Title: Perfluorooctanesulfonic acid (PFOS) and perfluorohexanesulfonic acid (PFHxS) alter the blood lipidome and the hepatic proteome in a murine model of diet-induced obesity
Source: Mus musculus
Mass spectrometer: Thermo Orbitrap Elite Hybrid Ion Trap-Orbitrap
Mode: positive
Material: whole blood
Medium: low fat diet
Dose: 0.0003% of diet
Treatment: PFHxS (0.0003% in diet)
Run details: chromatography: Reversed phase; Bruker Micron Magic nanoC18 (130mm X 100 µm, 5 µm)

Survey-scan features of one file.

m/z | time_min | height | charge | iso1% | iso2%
483.115 | 36.84 | 1.2e3 | - | - | -
389.230 | 36.84 | 1.1e3 | - | - | -
603.156 | 36.84 | 9.7e2 | - | - | -
417.282 | 36.89 | 9.0e3 | - | - | -
464.131 | 36.89 | 4.0e3 | - | - | -
461.308 | 36.89 | 3.6e3 | - | - | -
382.283 | 36.89 | 3.2e3 | - | - | -
491.035 | 36.89 | 3.0e3 | 1 | 41 | -
485.359 | 36.89 | 2.4e3 | - | - | -
441.068 | 36.89 | 2.2e3 | - | - | -
393.102 | 36.89 | 1.4e3 | - | - | -
443.083 | 36.89 | 1.3e3 | - | - | -
360.066 | 36.89 | 1.2e3 | - | - | -
385.293 | 36.89 | 1.0e3 | - | - | -
455.029 | 36.89 | 9.2e2 | - | - | -
471.060 | 36.96 | 1.2e4 | - | - | -
381.261 | 36.96 | 7.8e3 | 1 | 20 | -
379.122 | 36.96 | 7.4e3 | 1 | 17 | 16
628.193 | 36.96 | 7.0e3 | - | - | -
365.284 | 36.96 | 4.7e3 | 1 | 22 | -
409.163 | 36.96 | 4.3e3 | - | - | -
567.066 | 36.96 | 1.4e3 | - | - | -
546.487 | 36.96 | 1.4e3 | - | - | -
391.246 | 36.96 | 1.2e3 | - | - | -
531.349 | 36.96 | 1.1e3 | - | - | -
379.264 | 37.02 | 3.8e3 | - | - | -
439.089 | 37.02 | 3.5e3 | - | - | -
367.321 | 37.02 | 3.2e3 | - | - | -
655.314 | 37.02 | 1.6e3 | - | - | -
385.178 | 37.02 | 1.5e3 | - | - | -
371.277 | 37.02 | 1.5e3 | - | - | -
623.409 | 37.02 | 1.1e3 | - | - | -
367.070 | 37.02 | 1.0e3 | - | - | -
532.375 | 37.02 | 9.8e2 | - | - | -
399.123 | 37.10 | 1.4e4 | - | - | -
399.058 | 37.10 | 1.3e4 | - | - | -
496.339 | 37.10 | 4.0e3 | - | - | -
571.549 | 37.10 | 2.2e3 | - | - | -
433.089 | 37.10 | 1.3e3 | - | - | -
522.136 | 37.10 | 9.5e2 | - | - | -
